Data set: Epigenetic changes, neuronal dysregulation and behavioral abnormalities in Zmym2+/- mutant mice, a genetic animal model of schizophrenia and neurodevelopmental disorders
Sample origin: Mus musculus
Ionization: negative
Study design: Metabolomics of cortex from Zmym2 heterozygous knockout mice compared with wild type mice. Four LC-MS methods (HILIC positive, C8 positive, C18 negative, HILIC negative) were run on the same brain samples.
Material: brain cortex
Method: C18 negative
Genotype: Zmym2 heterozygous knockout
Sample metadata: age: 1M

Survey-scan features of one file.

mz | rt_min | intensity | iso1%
118.041 | 14.73 | 7.6e5 | -
132.057 | 14.73 | 7.6e5 | -
91.030 | 14.73 | 5.5e5 | -
172.063 | 14.73 | 5.4e5 | -
116.025 | 14.73 | 5.1e5 | -
171.067 | 14.73 | 5.1e5 | -
90.009 | 14.73 | 5.0e5 | -
186.078 | 14.73 | 4.8e5 | 12
122.036 | 14.73 | 4.8e5 | -
163.062 | 14.73 | 4.8e5 | -
110.036 | 14.73 | 4.5e5 | -
147.067 | 14.73 | 4.4e5 | -
159.067 | 14.73 | 4.2e5 | -
134.036 | 14.73 | 4.1e5 | -
148.052 | 14.73 | 3.9e5 | -
213.089 | 14.73 | 3.8e5 | -
99.926 | 14.73 | 3.6e5 | -
127.001 | 14.73 | 7.6e5 | -
255.233 | 14.73 | 6.3e5 | 16
146.966 | 14.74 | 2.0e6 | -
110.007 | 14.74 | 1.2e6 | -
158.939 | 14.74 | 1.2e6 | -
141.017 | 14.74 | 1.0e6 | -
150.991 | 14.74 | 7.6e5 | -
129.976 | 14.74 | 3.6e5 | -
121.029 | 14.74 | 3.5e5 | -
156.012 | 14.74 | 3.4e5 | -
283.264 | 14.76 | 3.8e5 | -
96.960 | 14.77 | 1.3e6 | -
146.011 | 14.77 | 9.6e5 | -
138.970 | 14.78 | 7.4e5 | -
149.988 | 14.78 | 5.4e5 | -
106.005 | 14.79 | 3.0e6 | -
83.025 | 14.79 | 1.2e6 | -
106.005 | 14.79 | 2.8e6 | -
118.927 | 14.80 | 1.1e6 | -
146.011 | 14.80 | 1.0e6 | -
115.004 | 14.80 | 6.6e5 | -
87.008 | 14.80 | 3.9e5 | -
116.924 | 14.80 | 3.8e5 | -
99.926 | 14.80 | 3.7e5 | -
140.986 | 14.80 | 3.7e5 | -
116.925 | 14.80 | 3.6e5 | -
139.015 | 14.80 | 3.4e5 | -
279.232 | 14.80 | 9.9e5 | 19
96.960 | 14.82 | 1.2e6 | -
161.913 | 14.82 | 8.6e5 | -
134.894 | 14.83 | 3.1e6 | -
107.036 | 14.83 | 1.1e6 | -
150.991 | 14.83 | 7.9e5 | 8
130.041 | 14.83 | 3.9e5 | -
133.052 | 14.83 | 3.8e5 | -
120.057 | 14.83 | 3.6e5 | -
118.927 | 14.86 | 1.0e6 | -
107.036 | 14.87 | 1.6e6 | -
131.036 | 14.87 | 7.1e5 | -
145.052 | 14.87 | 8.2e5 | -
92.025 | 14.87 | 4.1e5 | -
146.011 | 14.88 | 9.2e5 | -
138.970 | 14.88 | 6.7e5 | -
118.927 | 14.90 | 9.7e5 | -
96.960 | 14.90 | 9.2e5 | -
116.925 | 14.91 | 3.4e5 | -
161.913 | 14.92 | 1.2e6 | -
133.999 | 14.92 | 1.5e6 | -
267.232 | 14.92 | 1.1e6 | 20
149.988 | 14.92 | 6.6e5 | -
107.036 | 14.92 | 1.9e6 | 5
171.067 | 14.92 | 4.4e5 | 12
132.057 | 14.92 | 3.5e5 | -
106.005 | 14.93 | 2.9e6 | -
131.036 | 14.93 | 1.4e6 | -
145.052 | 14.93 | 1.2e6 | 9
107.044 | 14.93 | 1.1e6 | -
133.052 | 14.93 | 7.5e5 | 7
92.025 | 14.93 | 5.8e5 | -
121.052 | 14.93 | 4.3e5 | -
118.041 | 14.93 | 3.9e5 | -
146.966 | 14.94 | 2.6e6 | -
110.007 | 14.94 | 1.5e6 | -
146.011 | 14.94 | 1.2e6 | -
96.960 | 14.94 | 1.1e6 | -
107.036 | 14.94 | 1.9e6 | 5
83.025 | 14.94 | 1.3e6 | -
134.894 | 14.95 | 3.2e6 | -
149.989 | 14.95 | 5.2e5 | -
116.924 | 14.95 | 4.1e5 | -
329.248 | 14.96 | 2.6e6 | 25
158.939 | 14.96 | 1.8e6 | -
131.036 | 14.96 | 1.7e6 | 6
118.927 | 14.96 | 1.3e6 | -
115.921 | 14.96 | 9.6e5 | -
130.041 | 14.96 | 9.2e5 | -
115.004 | 14.96 | 8.3e5 | 5
120.057 | 14.96 | 6.5e5 | -
157.052 | 14.96 | 6.1e5 | -
172.062 | 14.96 | 5.4e5 | -
99.926 | 14.96 | 4.5e5 | -
116.933 | 14.96 | 4.4e5 | -
213.089 | 14.96 | 4.2e5 | -
135.895 | 14.96 | 3.6e5 | -
107.036 | 14.97 | 1.7e6 | -
118.927 | 14.97 | 1.0e6 | -
115.004 | 15.00 | 5.7e5 | -
118.927 | 15.01 | 1.2e6 | -
146.011 | 15.02 | 1.3e6 | -
115.921 | 15.02 | 1.3e6 | -
377.272 | 15.02 | 4.7e5 | -
391.288 | 15.02 | 3.4e5 | -
145.052 | 15.02 | 5.0e5 | -
107.036 | 15.03 | 1.7e6 | 4
146.966 | 15.03 | 3.1e6 | -
136.891 | 15.03 | 2.3e6 | -
150.991 | 15.03 | 9.8e5 | -
138.970 | 15.03 | 9.4e5 | -
135.895 | 15.03 | 7.7e5 | 5
149.988 | 15.03 | 6.5e5 | -
149.989 | 15.03 | 6.5e5 | -
226.986 | 15.03 | 5.1e5 | -
116.924 | 15.03 | 3.7e5 | -
107.036 | 15.06 | 1.1e6 | -
133.052 | 15.06 | 3.5e5 | -
146.966 | 15.06 | 2.4e6 | -
161.913 | 15.06 | 1.5e6 | -
99.926 | 15.06 | 3.7e5 | -
115.921 | 15.08 | 1.3e6 | -
212.075 | 15.09 | 3.1e6 | 11
116.931 | 15.09 | 7.9e5 | -
116.933 | 15.09 | 3.3e5 | -
131.036 | 15.09 | 1.5e6 | -
83.025 | 15.09 | 1.2e6 | -
145.052 | 15.09 | 1.2e6 | -
133.052 | 15.09 | 8.8e5 | -
130.041 | 15.09 | 6.7e5 | -
92.025 | 15.09 | 5.7e5 | -
90.009 | 15.09 | 5.5e5 | -
157.052 | 15.09 | 4.9e5 | -
121.052 | 15.09 | 4.9e5 | -
172.062 | 15.09 | 4.3e5 | -
116.025 | 15.09 | 3.5e5 | -
120.057 | 15.09 | 3.5e5 | -
134.895 | 15.10 | 2.1e6 | -
146.966 | 15.11 | 2.4e6 | -
114.934 | 15.11 | 2.9e6 | -
118.927 | 15.11 | 1.3e6 | -
138.970 | 15.11 | 8.4e5 | -
99.926 | 15.11 | 4.2e5 | -
116.924 | 15.13 | 3.6e5 | -
107.036 | 15.13 | 2.7e6 | -
83.025 | 15.13 | 1.1e6 | -
150.991 | 15.13 | 1.1e6 | -
145.052 | 15.13 | 9.4e5 | -
224.971 | 15.14 | 5.1e5 | -
131.036 | 15.15 | 1.2e6 | -
130.041 | 15.16 | 6.8e5 | 11
157.052 | 15.16 | 6.1e5 | -
90.009 | 15.16 | 4.5e5 | -
132.057 | 15.16 | 4.4e5 | -
99.926 | 15.16 | 4.2e5 | -
120.057 | 15.16 | 4.2e5 | -
145.052 | 15.16 | 1.5e6 | -
107.044 | 15.16 | 1.5e6 | -
115.921 | 15.16 | 1.4e6 | -
133.052 | 15.16 | 1.1e6 | -
92.025 | 15.16 | 7.8e5 | -
121.052 | 15.16 | 7.5e5 | -
172.063 | 15.16 | 6.0e5 | -
118.041 | 15.16 | 5.8e5 | -
116.025 | 15.16 | 5.2e5 | -
163.062 | 15.16 | 4.4e5 | -
213.089 | 15.16 | 4.2e5 | -
122.036 | 15.16 | 4.0e5 | -
159.067 | 15.16 | 3.8e5 | -
186.078 | 15.16 | 3.8e5 | -
147.067 | 15.16 | 3.7e5 | -
171.067 | 15.16 | 3.4e5 | -
146.966 | 15.18 | 2.0e6 | -
150.013 | 15.18 | 3.6e5 | -
133.999 | 15.18 | 2.0e6 | -
115.921 | 15.18 | 1.8e6 | -
146.011 | 15.18 | 1.6e6 | -
149.988 | 15.18 | 9.6e5 | -
116.924 | 15.18 | 4.7e5 | -
109.000 | 15.18 | 3.3e5 | -
161.913 | 15.19 | 2.4e6 | -
110.007 | 15.19 | 1.9e6 | -
116.924 | 15.19 | 4.3e5 | -
149.989 | 15.20 | 8.5e5 | -
116.925 | 15.21 | 3.7e5 | -
118.927 | 15.21 | 1.2e6 | -
150.991 | 15.22 | 1.3e6 | -
110.008 | 15.26 | 1.7e6 | -
135.894 | 15.26 | 8.7e5 | -
99.926 | 15.27 | 4.7e5 | -
212.075 | 15.28 | 3.0e6 | 10
107.036 | 15.28 | 2.6e6 | -
131.036 | 15.28 | 1.5e6 | -
145.052 | 15.28 | 9.0e5 | -
157.052 | 15.28 | 6.4e5 | -
133.052 | 15.28 | 6.2e5 | -
130.041 | 15.28 | 6.0e5 | -
172.062 | 15.28 | 5.5e5 | -
121.052 | 15.28 | 5.3e5 | -
137.892 | 15.28 | 4.3e5 | -
171.067 | 15.28 | 4.1e5 | -
150.991 | 15.28 | 1.4e6 | -
83.025 | 15.28 | 4.0e5 | -
146.966 | 15.29 | 2.0e6 | -
150.970 | 15.29 | 9.6e5 | -
115.004 | 15.29 | 8.1e5 | -
132.900 | 15.29 | 6.4e5 | -
132.868 | 15.29 | 4.7e5 | -
190.965 | 15.30 | 1.7e6 | -
210.991 | 15.30 | 1.1e6 | -
138.970 | 15.30 | 1.0e6 | -
162.913 | 15.30 | 5.4e5 | -
109.000 | 15.30 | 3.6e5 | -
150.007 | 15.30 | 3.4e5 | -
79.957 | 15.30 | 3.3e5 | -
107.036 | 15.31 | 1.1e6 | -
149.976 | 15.32 | 6.1e5 | -
150.011 | 15.32 | 4.6e5 | -
149.988 | 15.32 | 9.7e5 | -
99.926 | 15.32 | 4.5e5 | -
110.001 | 15.32 | 3.4e5 | -
150.991 | 15.33 | 1.6e6 | -
107.036 | 15.33 | 1.3e6 | 6
145.052 | 15.33 | 4.6e5 | -
150.013 | 15.33 | 4.6e5 | -
331.264 | 15.34 | 1.4e6 | 25
118.927 | 15.34 | 1.2e6 | -
116.924 | 15.34 | 3.3e5 | -
118.927 | 15.37 | 1.2e6 | 5
116.924 | 15.37 | 4.1e5 | -
115.921 | 15.38 | 2.6e6 | -
107.036 | 15.39 | 3.0e6 | -
131.036 | 15.39 | 1.2e6 | -
145.052 | 15.39 | 8.4e5 | -
83.025 | 15.39 | 6.2e5 | -
133.052 | 15.39 | 5.9e5 | -
130.041 | 15.39 | 4.6e5 | -
92.025 | 15.39 | 4.5e5 | -
90.009 | 15.39 | 4.4e5 | -
157.052 | 15.39 | 3.3e5 | -
172.063 | 15.39 | 3.3e5 | -
134.895 | 15.40 | 2.8e6 | -
115.921 | 15.40 | 2.4e6 | -
150.008 | 15.41 | 3.2e5 | -
115.921 | 15.44 | 2.9e6 | -
146.011 | 15.44 | 2.3e6 | -
118.927 | 15.44 | 1.0e6 | -
138.970 | 15.45 | 6.9e5 | -
131.036 | 15.46 | 1.8e6 | -
145.052 | 15.46 | 1.1e6 | 9
83.025 | 15.46 | 8.9e5 | -
133.052 | 15.46 | 8.8e5 | -
90.009 | 15.46 | 7.8e5 | -
157.052 | 15.46 | 7.6e5 | -
130.041 | 15.46 | 7.0e5 | -
172.063 | 15.46 | 4.9e5 | -
92.025 | 15.46 | 4.6e5 | -
118.041 | 15.46 | 4.5e5 | -
121.052 | 15.46 | 4.3e5 | -
132.056 | 15.46 | 4.1e5 | -
186.078 | 15.46 | 3.8e5 | -
213.089 | 15.46 | 3.8e5 | -
122.036 | 15.46 | 3.6e5 | -
263.132 | 15.46 | 4.8e5 | 14
150.006 | 15.46 | 3.8e5 | -
250.940 | 15.46 | 3.5e5 | -
118.927 | 15.47 | 1.2e6 | 5
149.988 | 15.47 | 1.1e6 | -
152.986 | 15.47 | 4.5e5 | -
150.011 | 15.47 | 4.0e5 | -
109.000 | 15.47 | 3.5e5 | -
133.999 | 15.47 | 2.6e6 | -
135.895 | 15.47 | 9.2e5 | -
149.977 | 15.49 | 5.9e5 | -
150.008 | 15.49 | 4.1e5 | -
299.108 | 15.49 | 3.8e5 | 21
146.011 | 15.50 | 2.7e6 | -
149.974 | 15.50 | 4.4e5 | -
150.014 | 15.50 | 6.2e5 | -
110.001 | 15.50 | 4.0e5 | -
152.986 | 15.50 | 3.4e5 | -
150.010 | 15.54 | 3.7e5 | -
107.036 | 15.54 | 7.6e5 | -
109.000 | 15.54 | 3.8e5 | -
107.036 | 15.58 | 2.7e6 | -
110.007 | 15.58 | 2.6e6 | -
131.036 | 15.58 | 1.5e6 | -
90.009 | 15.58 | 3.7e5 | -
83.025 | 15.58 | 3.6e5 | -
146.011 | 15.58 | 3.0e6 | -
150.991 | 15.58 | 2.0e6 | -
149.988 | 15.58 | 1.6e6 | -
149.989 | 15.58 | 1.4e6 | -
116.924 | 15.58 | 3.8e5 | -
146.011 | 15.59 | 2.9e6 | -
150.010 | 15.59 | 3.7e5 | -
107.036 | 15.60 | 8.2e5 | -
150.012 | 15.61 | 4.3e5 | -
212.075 | 15.61 | 1.2e6 | 10
149.975 | 15.61 | 5.4e5 | -
136.891 | 15.62 | 2.7e6 | -
283.137 | 15.62 | 4.1e5 | 17
146.011 | 15.63 | 3.1e6 | -
150.014 | 15.64 | 3.4e5 | -
212.075 | 15.64 | 2.8e6 | -
131.036 | 15.64 | 7.0e5 | -
107.036 | 15.66 | 1.0e6 | -
109.000 | 15.66 | 4.1e5 | -
116.921 | 15.66 | 3.5e5 | -
821.565 | 15.67 | 7.9e5 | -
118.927 | 15.68 | 9.4e5 | -
135.895 | 15.69 | 1.7e6 | -
149.975 | 15.69 | 6.3e5 | -
150.006 | 15.70 | 3.4e5 | -
107.036 | 15.70 | 7.9e5 | -
131.036 | 15.70 | 5.1e5 | -
79.957 | 15.70 | 4.5e5 | -
149.989 | 15.70 | 1.6e6 | -
150.014 | 15.70 | 7.0e5 | -
135.895 | 15.71 | 1.9e6 | -
150.011 | 15.72 | 4.4e5 | -
149.988 | 15.74 | 1.5e6 | -
109.001 | 15.74 | 5.0e5 | -
116.921 | 15.74 | 3.3e5 | -
135.894 | 15.75 | 2.8e6 | -
110.007 | 15.77 | 2.8e6 | -
149.749 | 15.77 | 3.4e5 | -
149.989 | 15.77 | 1.6e6 | -
109.000 | 15.77 | 5.0e5 | -
99.926 | 15.77 | 4.5e5 | -
107.036 | 15.79 | 1.4e6 | -
124.971 | 15.80 | 6.9e5 | -
152.986 | 15.80 | 4.4e5 | -
94.981 | 15.80 | 1.0e6 | -
94.004 | 15.80 | 4.0e5 | -
90.009 | 15.81 | 4.6e5 | -
118.927 | 15.82 | 8.6e5 | -
149.974 | 15.83 | 4.5e5 | -
149.982 | 15.83 | 4.4e5 | -
149.968 | 15.83 | 4.0e5 | -
150.021 | 15.83 | 3.6e5 | -
123.979 | 15.83 | 3.4e5 | -
149.988 | 15.84 | 1.9e6 | -
188.986 | 15.84 | 7.7e5 | -
299.108 | 15.84 | 6.9e5 | 16
150.012 | 15.84 | 6.2e5 | -
109.000 | 15.84 | 5.4e5 | -
150.006 | 15.84 | 4.7e5 | -
79.957 | 15.84 | 4.6e5 | -
158.975 | 15.84 | 3.8e5 | -
140.986 | 15.84 | 3.7e5 | -
150.991 | 15.84 | 2.8e6 | -
107.036 | 15.84 | 7.1e5 | -
212.075 | 15.86 | 2.6e6 | 11
149.975 | 15.86 | 7.6e5 | -
99.926 | 15.86 | 4.8e5 | -
149.975 | 15.88 | 7.4e5 | -
149.988 | 15.89 | 2.4e6 | -
132.900 | 15.89 | 2.3e6 | -
149.989 | 15.89 | 2.1e6 | -
162.970 | 15.89 | 1.9e6 | -
220.976 | 15.89 | 1.8e6 | 8
109.000 | 15.89 | 6.2e5 | -
150.008 | 15.89 | 5.3e5 | -
243.899 | 15.89 | 3.9e5 | -
822.568 | 15.89 | 3.8e5 | -
116.923 | 15.89 | 3.4e5 | -
188.966 | 15.89 | 5.1e5 | -
222.991 | 15.89 | 4.7e5 | -
150.013 | 15.90 | 8.8e5 | -
212.075 | 15.92 | 2.0e6 | -
107.036 | 15.92 | 8.7e5 | -
90.009 | 15.93 | 4.5e5 | -
149.749 | 15.93 | 3.5e5 | -
181.984 | 15.93 | 3.4e5 | -
202.965 | 15.94 | 3.8e5 | -
350.125 | 15.94 | 4.3e5 | -
115.921 | 15.94 | 3.0e6 | 10
150.991 | 15.95 | 3.0e6 | -
118.927 | 15.95 | 8.6e5 | -
134.889 | 15.95 | 3.8e5 | -
96.960 | 15.95 | 5.7e5 | -
79.957 | 15.95 | 4.8e5 | -
149.974 | 15.96 | 7.5e5 | -
149.977 | 15.96 | 7.3e5 | -
116.922 | 15.97 | 4.0e5 | -
365.073 | 15.97 | 1.0e6 | 20
417.170 | 15.97 | 5.7e5 | -
96.960 | 15.98 | 5.9e5 | -
149.988 | 15.98 | 2.7e6 | -
152.018 | 15.98 | 1.3e6 | -
110.001 | 15.98 | 6.0e5 | -
109.000 | 15.98 | 5.7e5 | -
134.975 | 15.98 | 5.2e5 | -
150.020 | 15.98 | 4.6e5 | -
212.075 | 15.99 | 3.0e6 | 12
